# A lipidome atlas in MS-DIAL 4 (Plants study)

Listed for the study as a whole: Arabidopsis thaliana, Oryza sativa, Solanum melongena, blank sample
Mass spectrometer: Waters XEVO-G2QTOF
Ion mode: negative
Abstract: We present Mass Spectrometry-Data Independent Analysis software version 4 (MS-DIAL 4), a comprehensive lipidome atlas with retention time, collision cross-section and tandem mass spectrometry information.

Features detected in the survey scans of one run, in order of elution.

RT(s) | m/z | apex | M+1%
734 | 127.0529 | 3.0e2 | -
734 | 123.0563 | 4.1e2 | -
734 | 146.9665 | 3.9e2 | -
734 | 134.0349 | 3.8e2 | -
735 | 245.9504 | 2.7e2 | -
735 | 137.0372 | 4.3e2 | -
735 | 696.4694 | 3.1e2 | -
735 | 221.8426 | 2.6e2 | -
736 | 137.0092 | 2.9e2 | -
736 | 695.4678 | 6.3e2 | -
736 | 142.8841 | 4.2e2 | -
736 | 693.4458 | 3.0e2 | -
736 | 101.9361 | 2.7e2 | -
736 | 197.8107 | 2.4e2 | -
736 | 148.0502 | 3.2e2 | -
737 | 110.0326 | 2.7e2 | -
737 | 187.9437 | 4.7e2 | -
737 | 150.0682 | 3.1e2 | -
737 | 124.0523 | 5.8e2 | -
737 | 144.9210 | 2.6e2 | -
738 | 159.9784 | 4.1e2 | -
738 | 113.0013 | 4.5e2 | -
738 | 937.5398 | 3.1e2 | -
738 | 107.0252 | 2.7e2 | -
739 | 134.0369 | 3.3e2 | -
739 | 137.0312 | 3.0e2 | -
739 | 125.0341 | 2.6e2 | -
739 | 697.4865 | 3.6e2 | -
739 | 224.8995 | 2.7e2 | -
739 | 197.8058 | 2.7e2 | -
740 | 137.0091 | 3.0e2 | -
740 | 130.0433 | 2.9e2 | -
740 | 693.4415 | 2.8e2 | -
741 | 160.8914 | 3.2e2 | -
741 | 255.8202 | 2.6e2 | -
742 | 219.8452 | 3.6e2 | -
742 | 226.9008 | 2.8e2 | -
742 | 377.2741 | 2.4e2 | -
742 | 102.9326 | 3.3e2 | -
742 | 696.4827 | 3.1e2 | -
742 | 245.9518 | 4.6e2 | -
742 | 159.9756 | 4.5e2 | -
742 | 144.9260 | 3.0e2 | -
743 | 187.9420 | 4.9e2 | -
743 | 669.4552 | 4.5e2 | -
743 | 257.8214 | 3.4e2 | -
743 | 101.9347 | 3.2e2 | -
743 | 150.0658 | 2.7e2 | -
743 | 102.9341 | 2.6e2 | -
743 | 140.0429 | 2.5e2 | -
743 | 124.0487 | 2.4e2 | -
743 | 322.7130 | 2.4e2 | -
744 | 159.9796 | 5.6e2 | -
744 | 324.7125 | 2.6e2 | -
744 | 112.9994 | 2.7e2 | -
744 | 696.4721 | 2.6e2 | -
744 | 142.8808 | 3.3e2 | -
744 | 110.0413 | 3.0e2 | -
744 | 137.0260 | 2.7e2 | -
745 | 182.8361 | 3.0e2 | -
745 | 127.0520 | 3.3e2 | -
745 | 162.8946 | 2.9e2 | -
745 | 671.4657 | 7.3e2 | 50
745 | 938.5294 | 4.2e2 | -
746 | 106.0415 | 4.8e2 | -
746 | 136.0519 | 4.0e2 | -
746 | 122.0392 | 2.5e2 | -
746 | 152.0480 | 2.7e2 | -
747 | 357.8762 | 2.6e2 | -
747 | 107.0276 | 3.7e2 | -
747 | 110.0363 | 3.2e2 | -
747 | 146.9671 | 3.4e2 | -
747 | 249.9771 | 3.4e2 | -
747 | 322.7153 | 2.6e2 | -
748 | 245.9503 | 2.9e2 | -
748 | 125.0367 | 2.9e2 | -
748 | 231.9278 | 2.6e2 | -
748 | 137.0307 | 2.9e2 | -
749 | 697.4778 | 3.9e2 | -
749 | 130.9918 | 3.3e2 | -
749 | 150.0683 | 3.0e2 | -
750 | 137.0358 | 2.7e2 | -
750 | 142.8822 | 4.3e2 | -
750 | 106.0385 | 3.9e2 | -
751 | 134.8963 | 2.8e2 | -
751 | 672.4706 | 3.3e2 | -
751 | 123.0541 | 5.1e2 | -
751 | 669.4567 | 4.2e2 | -
752 | 693.4544 | 3.7e2 | -
752 | 245.9464 | 3.7e2 | -
752 | 430.6320 | 2.4e2 | -
752 | 695.4731 | 7.1e2 | -
752 | 197.8059 | 4.3e2 | -
752 | 231.9281 | 4.2e2 | -
752 | 320.7134 | 2.4e2 | -
753 | 124.0527 | 6.4e2 | -
753 | 106.0423 | 4.4e2 | -
753 | 255.8242 | 3.1e2 | -
753 | 219.8463 | 2.6e2 | -
753 | 377.2748 | 4.3e2 | -
